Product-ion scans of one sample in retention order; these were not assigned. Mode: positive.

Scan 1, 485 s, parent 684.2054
# Very strong, above 50% of base peak
684.2062
# Strong, 15-50%
341.0185, 429.0867
# Medium, 4-15%
221.0826, 355.0701
# Weak, below 4%
147.0642, 207.0313, 266.9989, 281.0517, 295.1006, 400.9917, 475.0095, 489.0603, 651.1512, 667.4753

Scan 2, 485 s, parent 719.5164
# Very strong, above 50% of base peak
719.5195
# Strong, 15-50%
321.2102, 659.4910
# Weak, below 4%
185.0840, 347.2236, 377.2389, 395.2463, 578.5254, 599.4750, 618.5430

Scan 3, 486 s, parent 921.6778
# Very strong, above 50% of base peak
643.5273
# Medium, 4-15%
184.0732, 301.1408

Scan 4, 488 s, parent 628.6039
# Very strong, above 50% of base peak
593.5417, 628.5981
# Strong, 15-50%
262.2530
# Medium, 4-15%
280.2642, 327.2880, 328.2921, 329.2951, 339.2891, 340.2925, 341.2950, 610.5914, 611.5484
# Weak, below 4%
250.2533, 264.2685, 591.5327, 592.5370, 598.5950

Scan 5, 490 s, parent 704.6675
# Very strong, above 50% of base peak
704.6659
# Medium, 4-15%
59.0630, 184.0735, 628.6042
# Weak, below 4%
339.2968, 610.6002, 629.5527, 644.5266, 646.6075, 687.5535, 687.5858, 702.4095

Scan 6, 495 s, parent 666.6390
# Very strong, above 50% of base peak
631.5580
# Strong, 15-50%
649.5685
# Medium, 4-15%
339.2885, 340.2935, 341.2991, 342.3083, 365.2997, 366.3082, 367.3123, 630.5532, 648.6276
# Weak, below 4%
314.2769, 343.3122, 364.2922, 393.3285, 629.5508

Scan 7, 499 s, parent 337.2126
# Very strong, above 50% of base peak
59.0628, 337.2159

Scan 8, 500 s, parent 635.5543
# Very strong, above 50% of base peak
617.6024
# Medium, 4-15%
250.2520, 262.2521, 263.2549, 599.5882, 617.5476
# Weak, below 4%
251.2562, 264.2696, 353.2921

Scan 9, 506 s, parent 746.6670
# Very strong, above 50% of base peak
345.2127, 430.3364, 605.5468, 645.5457, 686.5148, 746.6713
# Strong, 15-50%
184.0725, 346.2137, 685.5099
# Medium, 4-15%
100.1107, 323.2203, 369.3517, 401.2442, 402.2406, 407.3638, 490.3535, 638.5560, 711.6000, 729.5717

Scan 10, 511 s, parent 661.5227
# Very strong, above 50% of base peak
341.3065, 643.5754
# Strong, 15-50%
285.2560, 303.2689, 377.3068
# Medium, 4-15%
149.1310, 191.1792, 205.1943, 264.2649, 355.3224, 359.2995, 391.3245, 407.3755, 569.5305
# Weak, below 4%
263.2595, 267.2646, 289.2519, 301.1438, 321.2190, 327.2892, 375.2980

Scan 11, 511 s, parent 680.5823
# Very strong, above 50% of base peak
663.4557, 680.5897
# Strong, 15-50%
381.3009, 409.3318, 495.2682, 551.3300, 575.5054, 607.3917
# Medium, 4-15%
59.0630, 342.3096, 439.2042, 645.5690
# Weak, below 4%
341.3047, 343.3119, 378.3102, 379.3100, 383.3146, 663.5832

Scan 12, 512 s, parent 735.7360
# Very strong, above 50% of base peak
735.7344
# Strong, 15-50%
88.1128
# Medium, 4-15%
184.0721, 630.6178, 648.6233
# Weak, below 4%
59.0629, 185.0758, 264.2699, 282.2789, 321.2285, 429.2946, 612.6072, 631.5672, 647.4723, 669.5289, 700.5937, 718.6005, 721.5832, 721.6097

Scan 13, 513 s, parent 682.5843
# Very strong, above 50% of base peak
665.4619, 682.5901
# Strong, 15-50%
609.3990
# Medium, 4-15%
382.3043, 383.3095, 410.3331, 411.3394, 496.2739, 497.2737, 552.3312, 553.3348, 577.5090
# Weak, below 4%
59.0625, 409.3337, 440.2182, 441.2147, 576.5042, 608.3892, 664.4496

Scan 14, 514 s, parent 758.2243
# Very strong, above 50% of base peak
758.2249
# Strong, 15-50%
281.0509
# Medium, 4-15%
341.0175, 355.0712, 415.0377, 429.0870, 503.1086
# Weak, below 4%
147.0645, 184.0723, 207.0319, 221.0841, 266.9996, 295.1027, 326.9660, 475.0061, 741.1932

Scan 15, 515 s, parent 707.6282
# Very strong, above 50% of base peak
408.3186, 409.3325, 410.3372, 602.5240
# Strong, 15-50%
59.0631, 381.3007, 382.3072, 407.3146, 436.3547, 631.6141, 644.6412
# Medium, 4-15%
184.0699, 278.2872, 429.2443, 435.3444, 601.5089, 606.6126, 630.6289, 662.6500, 672.5626, 690.5618, 690.5903

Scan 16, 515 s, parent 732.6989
# Very strong, above 50% of base peak
732.7000
# Strong, 15-50%
184.0731
# Medium, 4-15%
59.0626, 591.5333
# Weak, below 4%
369.3527, 387.3697, 409.3234, 414.3675, 647.6284, 656.6392, 672.5598, 672.6315, 697.5724, 697.6047, 715.6183, 730.2417, 730.3030

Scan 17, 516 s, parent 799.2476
# Very strong, above 50% of base peak
799.2529
# Medium, 4-15%
391.2861, 392.2857
# Weak, below 4%
59.0622, 59.0685, 149.0244, 167.0366, 184.0726, 280.1615, 508.4503, 521.4796, 545.4336, 615.4879, 763.6572, 796.6921

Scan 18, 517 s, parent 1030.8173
# Very strong, above 50% of base peak
577.5186, 1030.8064
# Strong, 15-50%
603.5369
# Medium, 4-15%
339.2906, 605.5533, 995.7714, 1013.8008
# Weak, below 4%
391.2897, 935.5526, 1013.7614, 1013.8369

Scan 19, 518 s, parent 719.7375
# Very strong, above 50% of base peak
684.6002, 719.7296
# Strong, 15-50%
88.1129, 311.2597, 339.2823, 339.2972, 340.2925, 396.3279, 419.3514, 420.3509, 420.3689, 578.5209, 604.5370, 702.5832, 702.6127, 702.6339
# Medium, 4-15%
337.2690, 345.3165, 346.3170, 395.3070, 410.3387, 448.4085

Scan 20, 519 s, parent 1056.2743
# Very strong, above 50% of base peak
1056.2803
# Medium, 4-15%
355.0694, 371.1027, 429.0860, 445.1197, 603.5310
# Weak, below 4%
223.0632, 266.9986, 281.0501, 297.0787, 341.0181, 415.0367, 503.0995, 519.1355, 519.1513, 1021.7912, 1039.7986

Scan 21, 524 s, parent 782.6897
# Very strong, above 50% of base peak
697.5718, 723.4929, 782.6857
# Strong, 15-50%
184.0716, 495.4377, 509.4252, 521.4517, 523.4726, 537.4518, 549.4872, 577.5181, 599.5027, 641.6199
# Medium, 4-15%
409.3336, 491.4066, 493.4239, 551.5160, 565.4829, 641.6531, 700.5739, 724.5983, 765.6544

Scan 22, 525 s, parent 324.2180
# Very strong, above 50% of base peak
324.2185
# Strong, 15-50%
149.0222, 205.0826, 279.1591
# Medium, 4-15%
149.0323
# Weak, below 4%
113.0610, 282.1909, 307.2097

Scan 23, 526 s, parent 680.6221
# Very strong, above 50% of base peak
663.4559
# Strong, 15-50%
495.2671, 551.3293, 607.3927, 645.5829, 680.6177
# Medium, 4-15%
439.2055

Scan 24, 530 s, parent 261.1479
# Very strong, above 50% of base peak
98.9746
# Strong, 15-50%
99.9775, 140.9988, 142.0347, 159.0069, 244.1692
# Medium, 4-15%
95.0490, 140.0022, 141.0370, 160.0341, 177.0766, 201.0618

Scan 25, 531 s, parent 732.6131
# Very strong, above 50% of base peak
732.6105
# Strong, 15-50%
409.3302
# Medium, 4-15%
184.0737, 433.3350, 627.5405
# Weak, below 4%
145.0868, 205.1960, 265.2560, 271.2421, 289.2504, 339.2907, 367.3350, 385.3442, 461.3661, 463.3844, 647.5599, 697.5976, 715.5920

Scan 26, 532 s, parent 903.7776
# Very strong, above 50% of base peak
903.7892
# Strong, 15-50%
604.5377
# Medium, 4-15%
603.5342
# Weak, below 4%
59.0630, 578.5212, 602.5270, 868.7108, 868.7477, 886.7991

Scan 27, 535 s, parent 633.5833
# Very strong, above 50% of base peak
264.2690, 265.2720
# Strong, 15-50%
282.2788, 615.6294
# Medium, 4-15%
252.2682, 253.2696, 283.2835, 369.3933, 603.6299
# Weak, below 4%
368.3906, 631.6198

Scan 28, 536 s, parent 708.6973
# Very strong, above 50% of base peak
409.3319, 603.5351
# Medium, 4-15%
59.0633
# Weak, below 4%
265.2520, 437.3642, 632.6329, 691.5885

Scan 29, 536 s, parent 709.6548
# Very strong, above 50% of base peak
409.3325, 410.3367, 604.5392
# Medium, 4-15%
59.0627, 603.5400, 692.5946
# Weak, below 4%
265.2547, 266.2581, 437.3612, 438.3682, 576.5208, 632.6396, 633.6379

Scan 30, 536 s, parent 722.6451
# Very strong, above 50% of base peak
722.6469
# Strong, 15-50%
423.3599, 687.6206
# Medium, 4-15%
245.1885, 422.3698, 705.5014, 705.6219
# Weak, below 4%
59.0633, 88.1122, 135.1163, 175.1481, 177.1654, 189.1653, 203.1789, 217.1986, 339.2946, 340.2880, 341.2912, 421.3699, 425.3823, 579.3513, 635.6536

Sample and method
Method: positive mode QTOF
Run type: pooled QC
Project: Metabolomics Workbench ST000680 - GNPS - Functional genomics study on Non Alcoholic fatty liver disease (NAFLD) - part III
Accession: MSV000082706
